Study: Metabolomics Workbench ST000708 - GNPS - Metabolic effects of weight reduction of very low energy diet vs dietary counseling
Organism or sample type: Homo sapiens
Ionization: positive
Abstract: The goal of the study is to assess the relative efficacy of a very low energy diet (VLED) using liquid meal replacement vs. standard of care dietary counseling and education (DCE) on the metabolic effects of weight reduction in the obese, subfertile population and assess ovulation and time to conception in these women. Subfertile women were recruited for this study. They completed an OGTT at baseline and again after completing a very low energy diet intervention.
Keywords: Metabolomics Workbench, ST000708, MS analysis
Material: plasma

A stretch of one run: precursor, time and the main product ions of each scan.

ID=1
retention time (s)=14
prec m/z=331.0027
#Peak m/z|height (%)
98.985|100
331.005|82
252.996|66
314.145|35
150.033|34
91.055|33
254.998|31
176.990|26
205.086|23
149.022|15
$$$$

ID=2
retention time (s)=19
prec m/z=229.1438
#Peak m/z|height (%)
134.988|100
132.982|75
187.115|69
127.088|68
115.957|52
74.933|47
176.007|42
98.975|32
152.014|29
127.934|29
$$$$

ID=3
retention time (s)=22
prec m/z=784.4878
#Peak m/z|height (%)
784.490|100
767.461|15
588.803|11
604.766|10
490.827|8
506.797|7
292.874|6
408.820|6
310.849|6
767.513|5
$$$$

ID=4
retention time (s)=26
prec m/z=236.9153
#Peak m/z|height (%)
138.938|100
136.941|45
236.918|34
176.872|14
160.061|5
138.966|2
$$$$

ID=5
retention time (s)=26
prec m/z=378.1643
#Peak m/z|height (%)
295.928|100
296.064|60
136.941|59
294.943|53
104.111|32
236.998|24
361.186|15
$$$$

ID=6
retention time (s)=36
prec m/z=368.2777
#Peak m/z|height (%)
368.283|100
219.150|19
85.030|9
134.099|6
309.206|2
60.082|2
189.154|1
88.115|1
219.183|1
144.101|1
$$$$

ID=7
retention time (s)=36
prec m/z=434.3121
#Peak m/z|height (%)
417.215|100
434.310|91
119.085|26
120.088|18
135.082|8
59.063|8
136.083|8
121.094|6
282.135|5
137.087|5
$$$$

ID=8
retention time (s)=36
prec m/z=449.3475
#Peak m/z|height (%)
449.348|100
376.255|18
74.096|15
133.064|2
$$$$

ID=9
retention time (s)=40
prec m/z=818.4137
#Peak m/z|height (%)
415.213|100
432.241|38
387.194|26
119.084|13
818.409|10
281.133|9
404.228|6
355.071|6
135.081|5
331.131|4
$$$$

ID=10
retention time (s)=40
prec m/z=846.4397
#Peak m/z|height (%)
415.211|100
846.446|58
432.238|47
119.084|12
281.133|6
415.243|4
397.196|4
135.076|2
147.065|2
295.126|2
$$$$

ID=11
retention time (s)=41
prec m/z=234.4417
#Peak m/z|height (%)
217.106|100
86.100|55
155.070|19
173.080|19
113.062|14
86.116|12
217.138|10
173.097|9
113.956|7
113.071|7
$$$$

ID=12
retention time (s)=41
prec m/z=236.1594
#Peak m/z|height (%)
86.098|100
87.101|61
58.068|7
59.071|2
159.065|1
$$$$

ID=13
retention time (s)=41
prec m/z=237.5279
#Peak m/z|height (%)
87.100|100
86.097|94
88.103|24
58.066|8
59.071|4
$$$$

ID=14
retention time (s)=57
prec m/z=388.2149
#Peak m/z|height (%)
388.212|100
315.132|48
371.309|31
371.197|30
371.215|13
129.049|11
163.074|11
286.905|11
371.336|10
175.020|10
$$$$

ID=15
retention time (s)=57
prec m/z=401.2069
#Peak m/z|height (%)
59.062|100
341.090|38
296.948|30
280.931|18
341.024|16
339.961|16
280.951|11
88.113|10
239.129|10
$$$$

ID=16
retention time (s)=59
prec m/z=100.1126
#Peak m/z|height (%)
55.057|100
100.114|96
83.087|82
58.069|7
53.041|6
54.934|2
54.893|2
55.078|2
65.040|2
67.064|1
$$$$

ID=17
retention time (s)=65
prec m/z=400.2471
#Peak m/z|height (%)
88.113|100
400.248|30
85.032|5
339.998|3
339.969|2
271.171|2
88.076|2
87.036|2
235.948|2
338.956|2
$$$$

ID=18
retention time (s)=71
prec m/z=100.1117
#Peak m/z|height (%)
55.057|100
83.086|78
100.114|74
58.068|6
53.040|5
58.030|1
$$$$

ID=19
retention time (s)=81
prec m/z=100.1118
#Peak m/z|height (%)
55.057|100
83.087|82
100.114|69
58.069|10
54.989|3
53.043|2
59.066|2
$$$$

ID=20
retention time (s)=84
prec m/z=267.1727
#Peak m/z|height (%)
225.130|100
155.082|30
209.093|22
197.139|21
224.115|21
207.108|12
181.100|12
98.988|10
181.090|7
195.078|5
$$$$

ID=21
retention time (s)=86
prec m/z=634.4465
#Peak m/z|height (%)
634.452|100
617.423|22
617.184|13
291.234|6
247.208|3
133.083|2
335.262|1
574.289|1
121.063|1
89.058|1
$$$$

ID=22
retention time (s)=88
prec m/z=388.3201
#Peak m/z|height (%)
88.113|100
268.168|67
388.319|47
371.312|37
129.053|30
267.172|15
147.067|12
259.190|11
269.247|11
328.095|9
$$$$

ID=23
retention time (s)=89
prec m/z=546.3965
#Peak m/z|height (%)
546.398|100
529.372|36
426.156|16
403.234|12
184.072|10
291.230|9
133.085|6
425.154|5
247.204|5
424.196|3
$$$$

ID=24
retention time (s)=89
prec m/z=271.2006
#Peak m/z|height (%)
271.203|100
215.142|71
243.215|48
109.105|24
127.088|23
171.077|20
121.098|17
229.155|16
170.099|14
253.212|8
$$$$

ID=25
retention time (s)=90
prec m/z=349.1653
#Peak m/z|height (%)
349.168|100
314.223|35
307.159|32
267.165|21
254.198|21
271.936|16
332.011|14
149.019|12
296.910|11
307.139|9
$$$$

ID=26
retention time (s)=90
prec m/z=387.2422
#Peak m/z|height (%)
267.162|100
327.183|18
327.077|13
173.128|9
370.126|2
283.008|2
268.177|2
264.976|2
369.297|2
105.063|2
$$$$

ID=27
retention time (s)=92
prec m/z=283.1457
#Peak m/z|height (%)
114.962|100
283.143|47
162.989|38
253.097|37
102.969|33
163.024|31
227.086|28
171.022|24
225.105|22
223.102|17
$$$$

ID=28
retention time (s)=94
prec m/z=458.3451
#Peak m/z|height (%)
458.348|100
441.320|73
315.182|38
227.131|6
247.199|6
165.092|6
209.115|5
291.239|4
121.062|4
89.061|3
$$$$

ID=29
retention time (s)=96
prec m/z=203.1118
#Peak m/z|height (%)
203.109|100
143.054|97
82.999|95
101.009|67
102.092|45
143.018|34
101.948|31
186.105|22
102.130|16
142.973|11
$$$$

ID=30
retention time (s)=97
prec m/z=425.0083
#Peak m/z|height (%)
364.995|100
258.915|54
304.922|52
258.992|42
364.967|36
215.026|33
172.983|28
367.283|21
326.287|20
175.924|20
$$$$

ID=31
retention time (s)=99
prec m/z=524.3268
#Peak m/z|height (%)
524.325|100
321.209|27
465.252|26
182.996|10
184.074|8
405.234|3
483.155|2
98.975|2
465.293|1
200.052|1
$$$$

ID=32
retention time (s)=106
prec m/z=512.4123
#Peak m/z|height (%)
512.412|100
184.072|84
495.387|43
185.077|42
186.077|27
327.203|17
494.351|11
133.086|7
124.997|5
89.062|5
$$$$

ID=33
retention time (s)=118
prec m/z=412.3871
#Peak m/z|height (%)
412.390|100
59.061|63
100.115|52
395.290|41
231.922|13
83.090|13
394.341|6
55.058|4
$$$$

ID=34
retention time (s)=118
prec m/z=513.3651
#Peak m/z|height (%)
513.360|100
457.147|17
495.353|14
184.072|7
185.072|6
104.108|5
186.078|3
187.075|2
105.106|2
327.286|1
$$$$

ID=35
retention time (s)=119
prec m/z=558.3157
#Peak m/z|height (%)
417.301|100
558.320|81
540.316|15
291.217|5
473.248|5
135.113|3
540.822|2
532.322|2
498.225|2
$$$$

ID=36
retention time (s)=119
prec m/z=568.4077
#Peak m/z|height (%)
510.354|100
568.406|12
184.072|11
492.342|6
104.107|2
$$$$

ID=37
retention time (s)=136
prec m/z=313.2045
#Peak m/z|height (%)
149.023|100
295.196|74
91.055|67
205.085|29
271.930|4
239.075|4
65.039|3
150.029|2
183.106|2
142.109|2
$$$$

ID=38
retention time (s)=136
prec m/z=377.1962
#Peak m/z|height (%)
377.195|100
256.964|90
295.196|26
214.965|6
317.026|6
316.975|5
214.951|3
98.976|2
274.977|2
198.967|1
$$$$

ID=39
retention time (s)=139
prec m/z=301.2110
#Peak m/z|height (%)
301.210|100
180.976|59
188.994|9
132.933|8
241.038|5
240.979|5
284.183|4
266.143|3
284.289|3
241.022|2
$$$$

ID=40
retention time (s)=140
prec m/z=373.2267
#Peak m/z|height (%)
271.939|100
356.115|39
295.191|32
338.277|15
314.173|11
290.159|8
88.114|8
264.237|8
252.968|8
253.009|8
$$$$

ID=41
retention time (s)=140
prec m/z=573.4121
#Peak m/z|height (%)
453.181|100
513.236|11
513.195|7
411.181|7
513.126|4
469.127|4
513.151|3
384.125|3
295.199|2
471.179|2
$$$$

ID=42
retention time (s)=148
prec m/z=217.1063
#Peak m/z|height (%)
98.975|100
217.104|86
157.016|50
155.068|30
173.079|15
54.991|13
158.013|11
156.979|9
200.074|6
111.044|6
$$$$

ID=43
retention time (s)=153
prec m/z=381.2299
#Peak m/z|height (%)
321.210|100
172.944|22
260.958|19
381.233|15
214.988|9
154.933|7
200.971|5
260.923|4
276.997|4
214.955|4
$$$$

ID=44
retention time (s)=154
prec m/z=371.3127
#Peak m/z|height (%)
371.310|100
129.053|70
259.191|55
111.049|51
311.214|43
83.052|37
354.315|35
241.179|35
355.071|33
354.367|29
$$$$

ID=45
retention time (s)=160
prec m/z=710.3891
#Peak m/z|height (%)
710.390|100
650.138|16
637.308|12
74.098|11
581.231|4
525.412|2
659.286|1
525.182|1
693.173|1
650.200|1
$$$$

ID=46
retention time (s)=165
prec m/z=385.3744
#Peak m/z|height (%)
324.326|100
385.376|46
368.273|3
324.712|3
59.063|2
176.972|2
264.888|2
265.033|2
368.145|2
368.302|2
$$$$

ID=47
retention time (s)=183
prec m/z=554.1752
#Peak m/z|height (%)
371.100|100
355.069|75
223.063|26
554.175|25
281.050|25
266.998|20
207.032|12
537.150|10
297.086|5
519.144|4
$$$$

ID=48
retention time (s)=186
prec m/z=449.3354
#Peak m/z|height (%)
449.337|100
59.063|38
367.274|5
222.939|4
389.011|3
$$$$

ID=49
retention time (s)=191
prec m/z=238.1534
#Peak m/z|height (%)
238.154|100
84.084|89
196.136|76
127.093|49
155.085|40
196.150|30
57.073|24
85.036|20
221.151|16
85.042|10
$$$$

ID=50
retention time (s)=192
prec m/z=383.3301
#Peak m/z|height (%)
323.223|100
383.329|25
341.238|2
324.221|2
$$$$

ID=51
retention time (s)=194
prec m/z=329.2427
#Peak m/z|height (%)
329.241|100
98.984|37
174.993|17
252.996|13
251.007|6
176.991|3
176.981|3
165.041|2
80.971|2
250.995|2
$$$$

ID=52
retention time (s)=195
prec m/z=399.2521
#Peak m/z|height (%)
399.254|100
299.152|23
199.074|21
339.192|20
338.965|10
256.953|9
278.961|5
341.187|4
339.057|3
147.117|3
$$$$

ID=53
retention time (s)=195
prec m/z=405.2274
#Peak m/z|height (%)
405.229|100
323.223|19
345.215|11
149.024|3
323.244|2
327.297|1
$$$$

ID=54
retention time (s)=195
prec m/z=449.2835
#Peak m/z|height (%)
367.278|100
449.283|63
389.263|31
59.062|24
389.277|20
389.244|18
367.306|8
104.992|5
105.004|2
$$$$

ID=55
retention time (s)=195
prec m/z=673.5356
#Peak m/z|height (%)
329.240|100
673.527|66
613.507|28
367.274|21
631.480|7
389.271|4
389.281|3
367.305|3
$$$$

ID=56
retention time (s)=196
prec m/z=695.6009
#Peak m/z|height (%)
351.307|100
695.597|32
580.539|8
350.303|6
$$$$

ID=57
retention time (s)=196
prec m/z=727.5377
#Peak m/z|height (%)
667.513|100
443.261|15
607.494|14
309.209|13
323.225|12
727.538|9
383.247|4
$$$$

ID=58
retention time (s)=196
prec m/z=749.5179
#Peak m/z|height (%)
689.502|100
749.511|59
629.472|45
465.245|27
405.224|16
629.499|13
615.474|9
615.442|5
667.505|5
705.489|4
$$$$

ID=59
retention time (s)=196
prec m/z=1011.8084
#Peak m/z|height (%)
1011.799|100
667.503|91
667.531|57
951.699|35
727.527|26
309.209|19
635.473|11
929.710|10
$$$$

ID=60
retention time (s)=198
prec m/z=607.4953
#Peak m/z|height (%)
323.226|100
607.497|83
547.248|53
487.196|16
563.246|16
481.215|12
547.136|10
485.248|9
503.246|8
465.246|8
$$$$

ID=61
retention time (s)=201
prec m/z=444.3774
#Peak m/z|height (%)
444.375|100
59.061|30
324.230|21
323.228|20
427.305|20
185.112|12
427.288|11
427.375|11
427.325|9
384.260|8
$$$$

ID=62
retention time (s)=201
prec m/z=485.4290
#Peak m/z|height (%)
100.112|100
425.321|33
324.225|23
324.242|20
450.317|18
384.248|13
323.225|11
323.239|7
307.266|4
193.017|3
$$$$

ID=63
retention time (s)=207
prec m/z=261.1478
#Peak m/z|height (%)
98.976|100
140.002|40
160.006|33
201.025|30
159.000|29
159.032|27
99.980|24
140.964|19
141.003|13
141.040|11
$$$$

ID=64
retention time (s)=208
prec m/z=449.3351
#Peak m/z|height (%)
449.335|100
59.062|69
342.986|2
300.991|2
238.955|2
362.974|2
59.087|1
366.212|1
$$$$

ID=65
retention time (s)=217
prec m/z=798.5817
#Peak m/z|height (%)
391.282|100
149.022|22
279.159|8
167.032|5
408.308|5
113.132|3
261.145|3
780.505|2
261.172|1
$$$$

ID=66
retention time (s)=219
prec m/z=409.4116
#Peak m/z|height (%)
149.023|100
392.288|87
150.026|50
167.034|14
280.163|11
100.113|10
168.038|9
409.417|8
279.160|6
71.087|4
$$$$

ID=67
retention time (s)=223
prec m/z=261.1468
#Peak m/z|height (%)
98.976|100
141.003|34
201.026|33
140.004|31
201.003|28
200.979|22
160.040|19
159.001|17
159.033|17
99.981|9
$$$$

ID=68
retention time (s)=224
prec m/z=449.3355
#Peak m/z|height (%)
449.337|100
59.063|65
$$$$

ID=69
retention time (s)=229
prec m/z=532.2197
#Peak m/z|height (%)
532.221|100
417.156|75
361.093|14
147.019|5
471.893|5
403.234|5
401.128|3
165.031|3
210.993|3
415.839|3
$$$$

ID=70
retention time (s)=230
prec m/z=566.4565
#Peak m/z|height (%)
311.293|100
566.464|71
549.440|38
311.327|4
89.062|2
$$$$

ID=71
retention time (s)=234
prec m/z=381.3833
#Peak m/z|height (%)
381.379|100
336.328|32
260.957|20
172.945|19
364.306|17
200.973|17
200.965|15
214.989|13
364.175|11
364.332|10
$$$$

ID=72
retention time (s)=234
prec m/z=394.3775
#Peak m/z|height (%)
59.062|100
150.025|99
149.021|97
151.027|95
394.381|51
152.030|40
282.170|26
293.157|24
195.116|24
377.318|16
$$$$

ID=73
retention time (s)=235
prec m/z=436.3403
#Peak m/z|height (%)
436.340|100
391.282|62
149.022|54
167.033|14
279.161|9
271.967|5
251.045|4
261.148|3
127.089|3
71.089|3
$$$$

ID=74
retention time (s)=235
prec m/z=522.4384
#Peak m/z|height (%)
311.295|100
522.439|71
132.138|61
505.400|39
102.130|3
114.130|2
$$$$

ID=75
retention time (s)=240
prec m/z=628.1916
#Peak m/z|height (%)
371.100|100
355.068|100
628.190|68
445.117|28
223.063|26
266.997|25
341.018|21
281.050|19
429.088|15
611.164|7
$$$$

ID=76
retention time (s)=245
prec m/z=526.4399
#Peak m/z|height (%)
526.439|100
88.112|45
327.194|20
101.057|6
406.330|3
100.110|3
$$$$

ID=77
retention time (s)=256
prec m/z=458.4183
#Peak m/z|height (%)
88.113|100
398.295|66
156.034|10
174.048|8
441.306|6
397.321|6
441.376|4
423.351|4
95.091|4
132.138|3
$$$$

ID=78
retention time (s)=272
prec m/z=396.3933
#Peak m/z|height (%)
59.062|100
396.393|74
338.341|33
321.320|6
379.289|2
361.332|2
135.115|2
303.307|2
101.059|1
336.181|1
$$$$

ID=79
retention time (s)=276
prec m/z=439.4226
#Peak m/z|height (%)
102.092|100
102.129|67
376.287|59
338.340|58
100.114|27
318.994|14
101.116|12
60.047|11
338.365|10
214.953|10
$$$$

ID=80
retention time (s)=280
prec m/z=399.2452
#Peak m/z|height (%)
338.965|100
256.962|44
299.161|35
199.075|30
381.310|16
98.977|13
180.972|10
190.946|9
338.931|8
382.229|6
$$$$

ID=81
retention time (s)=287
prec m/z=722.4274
#Peak m/z|height (%)
722.425|100
621.308|55
102.128|23
509.184|4
565.240|3
433.149|1
100.112|1
453.120|1
623.316|1
335.177|1
$$$$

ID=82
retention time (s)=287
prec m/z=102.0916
#Peak m/z|height (%)
60.047|100
102.093|63
60.084|11
58.069|2
74.099|1
$$$$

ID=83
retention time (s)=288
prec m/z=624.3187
#Peak m/z|height (%)
624.317|100
512.193|15
568.255|15
511.189|7
456.128|4
567.254|4
224.056|2
280.118|2
455.140|2
510.186|2
$$$$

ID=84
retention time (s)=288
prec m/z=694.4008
#Peak m/z|height (%)
694.395|100
579.533|18
621.307|15
74.098|10
565.249|2
509.196|1
453.124|1
407.258|1
509.175|1
$$$$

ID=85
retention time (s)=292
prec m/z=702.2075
#Peak m/z|height (%)
702.212|100
355.069|58
371.100|52
429.089|40
445.119|35
341.017|26
281.051|18
184.072|17
223.062|13
667.177|13
$$$$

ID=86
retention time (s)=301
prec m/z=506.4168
#Peak m/z|height (%)
506.418|100
88.113|93
116.141|14
446.360|9
$$$$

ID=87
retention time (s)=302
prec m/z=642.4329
#Peak m/z|height (%)
625.407|100
642.438|30
105.071|12
385.289|7
625.315|5
505.344|5
623.389|2
519.311|2
607.403|2
505.366|2
$$$$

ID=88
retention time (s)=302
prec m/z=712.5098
#Peak m/z|height (%)
88.112|100
365.238|32
597.486|24
597.504|20
652.105|17
597.462|8
$$$$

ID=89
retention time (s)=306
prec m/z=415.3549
#Peak m/z|height (%)
151.075|100
177.093|42
191.107|37
205.122|36
355.105|16
177.082|11
89.115|8
135.085|7
88.109|5
$$$$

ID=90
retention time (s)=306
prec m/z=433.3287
#Peak m/z|height (%)
433.325|100
149.023|37
71.087|26
85.107|25
127.147|19
275.163|17
57.074|12
149.034|9
85.098|7
71.097|6
$$$$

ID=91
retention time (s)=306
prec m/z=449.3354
#Peak m/z|height (%)
449.340|100
59.064|71
350.340|12
366.154|3
$$$$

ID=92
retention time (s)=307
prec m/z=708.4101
#Peak m/z|height (%)
708.410|100
88.114|12
648.138|5
171.143|3
283.264|3
255.233|2
648.300|2
343.313|1
227.201|1
593.514|1
$$$$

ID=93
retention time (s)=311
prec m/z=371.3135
#Peak m/z|height (%)
371.311|100
129.052|59
259.189|53
147.063|52
353.338|39
111.043|37
355.062|31
268.267|27
310.993|22
69.074|17
$$$$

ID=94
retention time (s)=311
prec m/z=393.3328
#Peak m/z|height (%)
393.333|100
149.023|90
150.027|74
151.028|54
168.034|10
169.038|10
281.163|10
167.036|8
280.160|6
71.086|5
$$$$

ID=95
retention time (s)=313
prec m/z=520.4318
#Peak m/z|height (%)
520.436|100
88.113|69
503.317|15
355.071|11
130.172|2
281.049|2
$$$$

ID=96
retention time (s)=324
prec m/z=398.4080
#Peak m/z|height (%)
340.354|100
59.063|32
381.368|22
381.327|5
363.292|3
$$$$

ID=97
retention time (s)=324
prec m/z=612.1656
#Peak m/z|height (%)
281.052|100
355.070|66
297.084|34
223.066|23
207.030|18
595.136|10
595.167|7
549.931|6
268.989|4
356.073|3
$$$$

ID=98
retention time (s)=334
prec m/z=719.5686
#Peak m/z|height (%)
719.574|100
184.071|38
$$$$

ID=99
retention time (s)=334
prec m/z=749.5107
#Peak m/z|height (%)
749.515|100
502.333|48
566.491|45
503.327|27
616.174|18
$$$$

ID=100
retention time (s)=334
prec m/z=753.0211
#Peak m/z|height (%)
694.445|100
569.461|68
570.451|50
693.454|34
693.431|33
570.430|17
569.428|16
547.456|13
146.981|10
753.016|8
$$$$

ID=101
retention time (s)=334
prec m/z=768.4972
#Peak m/z|height (%)
768.495|100
361.273|12
709.422|10
310.269|2
750.493|2
184.073|2
203.180|1
361.296|1
627.500|1
583.530|1
$$$$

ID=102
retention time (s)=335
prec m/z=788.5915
#Peak m/z|height (%)
730.536|100
603.525|23
184.071|16
602.523|3
601.508|3
602.499|2
313.237|2
$$$$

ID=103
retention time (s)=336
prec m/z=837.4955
#Peak m/z|height (%)
837.507|100
652.536|39
752.513|37
693.446|7
569.445|4
651.533|3
569.471|2
693.414|1
547.479|1
656.019|1
$$$$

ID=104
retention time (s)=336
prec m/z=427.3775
#Peak m/z|height (%)
185.118|100
297.243|18
121.105|16
323.030|14
315.248|14
320.226|11
244.971|10
139.109|8
315.262|5
97.060|3
$$$$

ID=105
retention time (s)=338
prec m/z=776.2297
#Peak m/z|height (%)
776.233|100
371.101|33
355.067|31
429.091|21
340.288|15
341.018|15
503.113|13
591.523|12
445.115|11
266.999|9
$$$$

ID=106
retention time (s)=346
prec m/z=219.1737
#Peak m/z|height (%)
98.975|100
219.176|60
159.032|28
203.139|16
158.997|16
54.988|11
161.128|7
71.954|6
133.099|6
147.083|4
$$$$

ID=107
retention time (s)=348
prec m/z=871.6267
#Peak m/z|height (%)
871.620|100
811.509|30
811.466|15
88.115|14
784.574|9
728.570|9
778.521|3
725.541|3
$$$$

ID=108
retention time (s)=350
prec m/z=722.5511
#Peak m/z|height (%)
722.545|100
502.492|10
520.501|5
692.995|5
682.466|5
720.239|4
520.524|3
693.033|3
693.534|2
693.509|1
$$$$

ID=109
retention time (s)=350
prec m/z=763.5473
#Peak m/z|height (%)
763.537|100
578.520|62
616.172|46
574.480|7
705.581|7
184.071|7
725.553|6
733.558|5
577.531|4
185.076|4
$$$$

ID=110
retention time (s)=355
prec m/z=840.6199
#Peak m/z|height (%)
782.567|100
840.618|26
184.072|11
655.553|4
$$$$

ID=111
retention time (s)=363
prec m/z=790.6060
#Peak m/z|height (%)
605.537|100
732.549|72
649.511|47
604.535|18
184.072|15
603.535|13
369.353|4
404.390|1
$$$$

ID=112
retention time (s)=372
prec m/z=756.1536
#Peak m/z|height (%)
184.076|100
184.069|33
$$$$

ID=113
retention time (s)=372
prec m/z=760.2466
#Peak m/z|height (%)
184.073|100
185.076|39
186.077|16
758.148|9
124.999|5
86.097|2
$$$$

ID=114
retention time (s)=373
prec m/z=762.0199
#Peak m/z|height (%)
184.072|100
185.076|42
186.077|35
125.000|5
187.079|3
759.576|3
$$$$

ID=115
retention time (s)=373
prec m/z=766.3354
#Peak m/z|height (%)
184.073|100
581.543|98
625.514|52
580.537|16
579.542|13
758.584|6
624.493|5
764.159|5
$$$$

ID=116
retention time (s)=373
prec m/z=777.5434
#Peak m/z|height (%)
777.541|100
502.328|18
478.332|12
575.508|8
649.428|6
649.931|3
649.406|3
775.066|2
664.278|2
775.042|2
$$$$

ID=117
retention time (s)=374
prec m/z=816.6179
#Peak m/z|height (%)
758.569|100
184.073|16
631.553|5
630.559|2
$$$$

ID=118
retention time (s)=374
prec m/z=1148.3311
#Peak m/z|height (%)
780.550|100
758.564|79
1148.339|48
781.552|15
721.488|8
184.072|7
759.565|7
597.477|3
575.500|2
597.495|2
$$$$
